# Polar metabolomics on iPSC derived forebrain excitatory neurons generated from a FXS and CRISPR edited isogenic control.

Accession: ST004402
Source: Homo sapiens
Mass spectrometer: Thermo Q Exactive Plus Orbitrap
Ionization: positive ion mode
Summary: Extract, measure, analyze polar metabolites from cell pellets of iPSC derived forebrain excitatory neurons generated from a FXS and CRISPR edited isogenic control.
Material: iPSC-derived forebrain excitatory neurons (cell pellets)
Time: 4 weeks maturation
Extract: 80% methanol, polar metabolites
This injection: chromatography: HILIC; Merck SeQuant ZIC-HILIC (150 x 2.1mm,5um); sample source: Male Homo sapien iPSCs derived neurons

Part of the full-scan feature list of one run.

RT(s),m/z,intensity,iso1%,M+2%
128,265.047,5.3e6,12,-
128,520.509,2.5e6,37,-
128,939.279,2.5e6,39,-
128,328.233,2.4e6,15,-
128,254.160,1.4e6,-,-
128,98.985,9.4e5,-,-
128,548.540,7.8e5,34,-
129,284.207,1.9e8,12,1
129,267.180,1.4e7,13,2
129,147.102,1.1e7,7,-
129,502.293,4.6e6,33,-
129,255.159,1.6e6,18,-
129,191.128,1.6e6,-,-
129,133.086,1.4e6,-,-
129,89.060,8.9e5,-,-
129,228.196,8.8e5,-,-
129,470.178,7.7e5,-,-
129,480.308,6.8e5,-,-
129,269.138,5.6e5,-,-
129,610.184,5.6e5,-,-
129,237.133,5.1e5,-,-
129,95.086,4.8e5,-,-
131,240.180,2.9e8,11,1
131,223.154,7.8e7,10,1
131,103.076,2.3e7,6,-
131,268.212,3.5e6,12,-
131,241.178,1.0e6,-,-
131,241.165,9.4e5,-,-
131,177.112,7.8e5,-,-
131,312.238,7.2e5,-,-
131,161.128,5.2e5,-,-
132,522.356,1.1e6,37,-
132,524.371,9.0e5,38,-
132,544.340,8.2e5,30,-
132,492.125,7.6e5,25,-
132,454.293,6.2e5,-,-
132,205.155,5.0e5,-,-
134,520.340,1.3e6,34,-
135,289.162,6.3e6,10,-
135,245.136,3.2e6,10,-
135,496.340,2.7e6,29,-
135,123.081,1.4e6,10,-
135,261.110,1.2e6,-,-
135,494.324,5.4e5,42,-
136,86.097,1.0e7,-,-
136,305.136,2.1e6,16,-
138,253.164,4.3e6,11,-
138,270.191,3.0e6,13,-
138,177.127,1.9e6,11,-
138,275.146,4.9e5,-,-
141,209.138,4.3e7,10,1
141,226.165,6.3e6,10,-
141,226.180,4.1e6,12,-
141,244.191,1.6e6,13,-
141,89.060,8.9e5,-,-
141,130.086,4.8e5,-,-
142,231.120,2.6e6,9,-
142,163.112,5.9e5,-,-
142,247.094,5.2e5,-,-
142,432.280,5.0e5,27,-
144,104.107,1.1e7,-,-
144,165.031,1.8e6,5,-
144,388.254,6.7e5,-,-
144,309.148,5.9e5,-,-
145,165.112,1.2e6,7,-
145,344.228,7.6e5,17,-
146,87.100,6.7e5,-,-
146,149.096,5.0e5,-,-
148,283.175,8.4e5,13,-
148,300.202,7.4e5,-,-
149,302.196,2.0e6,14,-
149,239.149,1.7e6,11,-
149,192.160,1.3e6,8,-
149,174.149,7.8e5,10,-
149,251.131,7.5e5,-,-
151,239.139,1.0e6,-,-
151,189.094,6.9e5,-,-
154,195.123,2.1e6,10,-
155,104.071,7.4e5,-,-
158,114.092,8.0e6,7,-
159,104.107,1.6e7,6,-
159,95.061,5.6e5,-,-
161,400.101,8.6e6,14,2
161,116.071,7.6e5,-,-
162,181.026,8.0e5,-,-
164,90.092,8.0e5,-,-
165,104.107,1.6e7,-,-
165,86.097,7.9e6,-,-
170,338.146,1.4e6,16,-
170,97.076,6.1e5,-,-
172,130.159,9.1e5,-,-
174,332.331,1.7e6,24,-
174,151.096,9.6e5,7,-
183,224.114,7.5e6,10,-
183,154.072,9.8e5,6,-
184,104.071,5.4e5,6,-
184,95.061,5.1e5,-,-
186,304.300,1.1e6,-,-
186,98.072,1.1e6,-,-
186,120.102,6.1e5,-,-
